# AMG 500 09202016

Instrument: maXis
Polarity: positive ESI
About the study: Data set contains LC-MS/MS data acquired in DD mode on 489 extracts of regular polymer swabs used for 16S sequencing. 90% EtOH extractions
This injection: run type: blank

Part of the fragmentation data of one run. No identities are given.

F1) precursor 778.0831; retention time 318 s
# main peaks, 20-100%
693.9919 736.0425 694.9957
# other peaks, 0-20%
429.9529 737.0392 778.0770 337.9404 245.9378 243.9450 317.9359 541.9719 561.9774 185.9482 117.0931 738.0294 449.9539 469.9745 225.9253 244.9259 237.9426 269.9356 423.3047 580.9937 131.0818 321.2566

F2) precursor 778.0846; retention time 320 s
# main peaks, 20-100%
693.9915 736.0371 695.0074
# other peaks, 0-20%
317.9370 337.9384 599.4036 449.9553 429.9462 241.9438 357.9534 243.9379 561.9696 245.9323 409.9560 563.9742 246.9193 778.0767 297.9099 154.9990 559.8593 294.9250 149.1036 242.9260 338.9538 377.9825 559.4028 148.1226 673.8098 107.0670 232.0201 238.9544 545.7203 579.9721 599.3594 153.9884 491.1537

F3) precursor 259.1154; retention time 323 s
# main peaks, 20-100%
259.1137
# other peaks, 0-20%
214.0773 104.1057 174.0526 235.8716 169.1181

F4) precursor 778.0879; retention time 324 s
# main peaks, 20-100%
693.9918 736.0380
# other peaks, 0-20%
694.9875 243.9401 737.0480 778.0833 241.9480 561.9680 521.9645 483.9713 469.9693 581.9774 259.9115 111.9768 234.9675 146.0914 153.9928 441.2925 275.1082 537.3605 720.4357 479.8409 596.8561 695.9999 719.4247 111.0841 294.9413 429.9543 567.3172 599.3773 173.0818 175.1318 228.9079 327.9906 524.8284

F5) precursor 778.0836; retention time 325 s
# main peaks, 20-100%
693.9885 736.0424
# other peaks, 0-20%
694.9917 315.9402 117.0905 778.0809 210.9193 233.1727 561.9586 244.9313 153.0073 246.9186 185.9586 243.9386 226.9430 317.9363 467.9713 190.9635 518.4306 161.1301 311.2487 568.8498 186.1271 276.9722 342.2334 225.9329 452.2721

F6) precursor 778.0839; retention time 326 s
# main peaks, 20-100%
693.9900 736.0416
# other peaks, 0-20%
317.9326 694.9838 561.9672 248.9185 243.9390 480.3256 693.9164 245.9374 117.0921 95.0870 579.9958 327.9809 599.4013 244.1673 175.0615 778.0848 659.4257 190.9061 449.9209 186.1270 109.0634 157.1206 267.0064 539.3638 171.0572 327.2054 562.9667 149.1331 155.9812 178.1278 241.9460 388.9910 185.9470 206.9955

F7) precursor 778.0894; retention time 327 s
# main peaks, 20-100%
693.9907 736.0397 246.9205
# other peaks, 0-20%
175.1341 245.9352 117.0897 243.9441 694.9958 449.9664 561.9726 297.9310 81.0307 579.9836 317.9395 429.9612 153.0023 242.9286 541.9651 713.4910 737.0418 695.9972 185.1367 186.1280 291.2193 221.9869 164.9536 735.9733 173.1154 184.0757 353.9328 409.9328 187.1472 244.1710 264.9332 233.9824 319.2079

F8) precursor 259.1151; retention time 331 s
# main peaks, 20-100%
259.1135
# other peaks, 0-20%
213.0767 199.1653 87.0469 198.9198 89.0581 209.7585 115.0758 163.0302 183.9210 252.9488

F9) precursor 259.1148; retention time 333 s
# main peaks, 20-100%
259.1150
# other peaks, 0-20%
252.9324 207.8754 234.9096 158.0980 200.9230 213.0761 209.0695 240.1532 229.9053 241.1917 135.0259 250.9032 121.0225

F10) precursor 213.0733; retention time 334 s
# main peaks, 20-100%
213.0739
# other peaks, 0-20%
195.1234 184.9289 196.0992 155.9702

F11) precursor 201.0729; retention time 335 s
# main peaks, 20-100%
201.0708 87.0322
# other peaks, 0-20%
142.0840 168.0340 154.0524 123.0819 156.9785 158.9597 158.9763

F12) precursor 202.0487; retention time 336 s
# main peaks, 20-100%
202.0474
# other peaks, 0-20%
87.0315 142.9523 159.9422 178.9245 137.9617

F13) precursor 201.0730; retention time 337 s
# main peaks, 20-100%
201.0741
# other peaks, 0-20%
155.9742 156.9818 155.1351 124.0738 87.0348 89.9389

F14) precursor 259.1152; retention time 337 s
# main peaks, 20-100%
259.1172
# other peaks, 0-20%
257.0925 129.0563 149.1334 186.1030 242.0924 123.1170 230.8970 177.1007 91.0526 230.2441 141.0700

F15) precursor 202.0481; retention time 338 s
# main peaks, 20-100%
202.0464
# other peaks, 0-20%
87.0301 134.0737 178.9563 96.9380 160.1204 181.0537 177.9518 156.9729 155.9752 175.9978

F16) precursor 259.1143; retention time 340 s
# main peaks, 20-100%
259.1139
# other peaks, 0-20%
87.0425 212.0637 162.9029 135.9670 248.1221

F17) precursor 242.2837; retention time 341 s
# main peaks, 20-100%
242.2869
# other peaks, 0-20%
149.1344 85.1043

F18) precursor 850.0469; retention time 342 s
# main peaks, 20-100%
808.0009 809.0012
# other peaks, 0-20%
245.9375 675.9825 850.0414 563.9738 299.9258 319.9329 543.9662 359.9467 212.9192 153.9879 243.9363 693.9880

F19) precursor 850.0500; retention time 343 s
# main peaks, 20-100%
807.9996
# other peaks, 0-20%
850.0443 809.0037 675.9748 246.9216 245.9388 248.9177 563.9664 243.9410

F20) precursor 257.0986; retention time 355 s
# main peaks, 20-100%
257.1011
# other peaks, 0-20%
212.2541 230.2521 199.0739 125.0865

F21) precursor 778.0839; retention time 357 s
# main peaks, 20-100%
693.9932 736.0408
# other peaks, 0-20%
243.9427 694.9769 246.9224 541.9645 297.9328 778.0764 561.9640 449.9634 164.9566 315.9503 173.1351 133.1027 556.8924 233.9782 630.4205 775.5818 556.2661 214.0132 581.9742 230.9846 171.0113 579.9890 357.9422 685.6566 182.9693 429.9565 130.9476 147.1785 181.9805 206.9660 327.9845 375.9451 696.0033 714.7924

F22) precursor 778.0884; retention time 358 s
# main peaks, 20-100%
693.9890 736.0422
# other peaks, 0-20%
184.0732 561.9692 243.9345 246.9213 254.9668 541.9619 244.9257 694.9933 255.9359 285.0219 449.9610 87.0526 423.2558 514.3303 105.0017 242.2806 697.0041 297.9188 205.9621 225.9314 180.0928 389.0029 448.1702 676.9821 384.3862 429.9425 467.9719 267.9396 267.9927 273.2231 468.9507 175.1412 205.9273 293.2481

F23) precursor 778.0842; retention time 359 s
# main peaks, 20-100%
693.9910 736.0352
# other peaks, 0-20%
694.9885 561.9719 243.9404 541.9689 241.9486 429.9528 737.0378 675.9709 449.9534 208.9663 225.9309 338.9258 542.9780 245.9332 298.9212 115.0698 254.9847 234.9664 533.8736

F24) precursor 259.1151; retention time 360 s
# main peaks, 20-100%
259.1156
# other peaks, 0-20%
230.2605 240.1671 123.0865 98.0613 145.0630 231.2528 225.0497 257.0996 85.1035 257.1909 177.1603

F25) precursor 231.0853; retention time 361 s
# main peaks, 20-100%
231.0824
# other peaks, 0-20%
87.0466 184.0273 201.9690 99.0446

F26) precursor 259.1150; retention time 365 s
# main peaks, 20-100%
259.1148
# other peaks, 0-20%
257.2714 213.0715 217.0958 252.9055 113.0988 139.1144 252.9473 224.1698 207.8737 161.9762

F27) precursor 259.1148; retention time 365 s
# main peaks, 20-100%
259.1139
# other peaks, 0-20%
97.1014 132.0710 208.8846 175.0921 240.2661 162.1377

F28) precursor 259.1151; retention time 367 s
# main peaks, 20-100%
259.1141
# other peaks, 0-20%
240.2721 116.0773 252.9518

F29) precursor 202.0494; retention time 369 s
# main peaks, 20-100%
202.0485 87.0312
# other peaks, 0-20%
156.9818 182.9100 182.9542 174.1782 177.9610 155.9749 130.9458 85.9462

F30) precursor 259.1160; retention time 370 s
# main peaks, 20-100%
259.1146
# other peaks, 0-20%
225.8941 257.0960 109.0954 239.8793 242.0951

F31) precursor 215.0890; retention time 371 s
# main peaks, 20-100%
215.0885
# other peaks, 0-20%
121.0484 145.1023 131.9536

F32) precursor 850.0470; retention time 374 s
# main peaks, 20-100%
807.9984
# other peaks, 0-20%
675.9802 808.9988 850.0466 245.9372 319.9313 243.9387 693.9839 563.9595 543.9626 185.9476 246.9188 359.9481 175.9907 248.9218 431.9366 247.9331

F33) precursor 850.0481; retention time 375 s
# main peaks, 20-100%
808.0008
# other peaks, 0-20%
809.0013 675.9783 245.9388 850.0579 246.9219 248.9162 247.9320 299.9287 317.9426 563.9698

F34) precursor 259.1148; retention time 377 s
# main peaks, 20-100%
259.1150
# other peaks, 0-20%
257.1006 187.1120 185.1825

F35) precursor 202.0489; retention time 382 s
# main peaks, 20-100%
202.0484 87.0314
# other peaks, 0-20%
177.9609 178.9977 114.0352 96.9368 158.0944 159.9439 133.9674

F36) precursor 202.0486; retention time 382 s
# main peaks, 20-100%
202.0484 155.9758
# other peaks, 0-20%
160.0972 132.9611 87.0289

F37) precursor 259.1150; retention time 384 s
# main peaks, 20-100%
259.1125
# other peaks, 0-20%
136.0833 161.0993 213.0678 89.0612 225.8907

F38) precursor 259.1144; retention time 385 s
# main peaks, 20-100%
259.1146
# other peaks, 0-20%
223.1677 231.8891 196.2194 240.2585 252.9526 175.1505 185.1102 214.1044

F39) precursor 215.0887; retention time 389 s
# main peaks, 20-100%
215.0897
# other peaks, 0-20%
169.1137

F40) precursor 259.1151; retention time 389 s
# main peaks, 20-100%
259.1151
# other peaks, 0-20%
257.0976 226.8858 107.0806
